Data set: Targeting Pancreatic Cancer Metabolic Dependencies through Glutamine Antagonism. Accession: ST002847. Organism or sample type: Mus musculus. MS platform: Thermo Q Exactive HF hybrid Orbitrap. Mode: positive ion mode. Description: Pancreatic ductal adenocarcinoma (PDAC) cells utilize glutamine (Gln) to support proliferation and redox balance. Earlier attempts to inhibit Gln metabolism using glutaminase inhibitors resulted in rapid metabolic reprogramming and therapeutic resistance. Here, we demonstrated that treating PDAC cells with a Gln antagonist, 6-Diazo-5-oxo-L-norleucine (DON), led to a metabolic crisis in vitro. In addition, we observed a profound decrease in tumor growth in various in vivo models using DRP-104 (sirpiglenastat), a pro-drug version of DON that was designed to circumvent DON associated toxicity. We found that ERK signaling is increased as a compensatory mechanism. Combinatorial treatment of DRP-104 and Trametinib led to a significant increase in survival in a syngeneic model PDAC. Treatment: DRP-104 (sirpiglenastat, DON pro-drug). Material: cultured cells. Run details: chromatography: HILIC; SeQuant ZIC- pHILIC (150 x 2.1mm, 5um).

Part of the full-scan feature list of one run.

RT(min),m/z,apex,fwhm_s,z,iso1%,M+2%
24.81,128.9195,5.5e4,21,-,-,-
24.81,959.7547,5.4e4,11,-,-,-
24.81,500.3289,4.5e4,14,-,-,-
24.81,78.0565,4.3e4,12,-,-,-
24.81,208.0012,4.3e4,22,-,-,-
24.81,298.9213,3.8e4,29,-,-,-
24.84,487.5741,2.0e5,21,-,-,-
24.84,128.9383,1.5e5,18,-,-,-
24.84,128.9834,1.3e5,21,-,-,-
24.84,317.9960,1.0e5,41,-,-,-
24.84,413.8723,7.8e4,17,-,-,-
24.84,553.3107,6.7e4,19,-,-,-
24.84,235.0473,5.4e4,23,-,-,-
24.84,128.7122,4.5e4,35,-,-,-
24.84,121.9270,4.3e4,13,-,-,-
24.84,104.9297,3.2e4,10,-,-,-
24.86,128.6084,1.6e5,22,-,-,-
24.86,129.3000,1.6e5,16,-,-,-
24.86,129.2732,1.3e5,12,-,-,-
24.86,405.1982,1.2e5,66,-,-,-
24.86,78.0338,1.1e5,15,-,-,-
24.86,121.8480,1.1e5,24,-,-,-
24.86,84.9640,8.1e4,7,-,-,-
24.86,320.9036,7.8e4,30,-,-,-
24.86,866.7548,7.4e4,23,-,-,-
24.86,121.9051,6.9e4,28,-,-,-
24.86,77.9963,6.9e4,27,-,-,-
24.86,78.0274,6.7e4,22,-,-,-
24.86,487.3929,6.0e4,24,-,-,-
24.86,128.9870,5.3e4,34,-,-,-
24.86,253.0589,4.7e4,35,-,-,-
24.89,121.9142,2.4e5,7,-,-,-
24.89,77.9993,2.2e5,6,-,-,-
24.89,78.0115,1.3e5,16,-,-,-
24.89,128.8495,8.5e4,12,-,-,-
24.89,129.0572,8.2e4,33,-,-,-
24.89,487.7492,7.3e4,28,-,-,-
24.89,121.9369,7.1e4,12,-,-,-
24.89,465.8854,7.1e4,28,-,-,-
24.89,121.8651,6.4e4,32,-,-,-
24.89,78.0329,5.8e4,7,-,-,-
24.89,136.0615,5.1e4,11,-,-,-
24.89,78.0026,4.8e4,28,-,-,-
24.89,213.0939,3.7e4,9,-,-,-
24.92,78.0229,1.2e5,9,-,-,-
24.92,78.0230,1.2e5,19,-,-,-
24.92,139.1229,6.0e4,5,-,-,-
24.94,121.8736,1.8e5,7,-,-,-
24.94,78.0010,1.8e5,7,-,-,-
24.94,121.8951,1.5e5,5,-,-,-
24.94,78.0130,1.3e5,5,-,-,-
24.94,77.9902,6.5e4,9,-,-,-
24.94,290.8836,5.3e4,36,-,-,-
24.94,406.2015,3.5e4,19,-,-,-
24.96,235.0800,2.5e5,261,-,-,-
24.96,121.8713,2.1e5,6,-,-,-
24.96,78.0235,1.8e5,7,-,-,-
24.96,121.9165,1.6e5,12,-,-,-
24.96,78.0003,1.5e5,7,-,-,-
24.96,487.5819,1.0e5,9,-,-,-
24.96,149.0232,7.3e4,27,-,-,-
24.96,186.9117,7.1e4,37,-,-,-
24.96,78.0342,6.7e4,16,-,-,-
24.96,121.9379,6.0e4,11,-,-,-
24.96,188.1758,5.3e4,124,-,-,-
24.96,129.0594,5.2e4,6,-,-,-
24.96,216.6998,3.3e4,10,-,-,-
24.98,78.0120,1.4e5,9,-,-,-
24.98,129.0110,6.0e4,18,-,-,-
24.98,164.9300,5.5e4,21,-,-,-
24.98,180.9638,4.8e4,20,-,-,-
24.98,121.9224,3.8e4,13,-,-,-
24.98,77.9775,3.4e4,7,-,-,-
25.00,128.9281,2.4e5,6,-,-,-
25.00,362.0220,8.2e4,45,-,-,-
25.00,75.1005,6.1e4,74,-,-,-
25.00,121.8493,6.0e4,11,-,-,-
25.00,128.9922,5.9e4,12,-,-,-
25.00,185.1272,5.6e4,44,-,-,-
25.00,77.9899,4.8e4,34,-,-,-
25.00,115.1232,3.8e4,32,-,-,-
25.00,142.9482,3.7e4,16,-,-,-
25.02,130.1592,3.8e4,10,-,-,-
25.02,338.3408,3.7e4,36,-,-,-
25.02,128.9887,3.5e4,8,-,-,-
25.04,128.9818,4.0e4,18,-,-,-
25.04,216.0662,3.8e4,17,-,-,-
25.06,121.8484,3.2e4,10,-,-,-
25.10,121.9172,7.7e4,7,-,-,-
25.10,78.0018,6.7e4,40,-,-,-
25.10,128.9025,6.7e4,26,-,-,-
25.12,175.1190,7.5e4,40,-,-,-
25.12,140.9714,4.5e4,17,-,-,-
25.14,121.8726,6.4e4,7,-,-,-
25.14,132.9647,3.7e4,75,-,-,-
25.27,111.0920,7.8e4,36,-,-,-
25.27,139.1230,6.1e4,103,-,-,-
25.29,212.1501,4.7e4,29,-,-,-
25.32,228.0063,4.8e4,49,-,-,-
25.43,103.9558,1.0e5,17,-,-,-
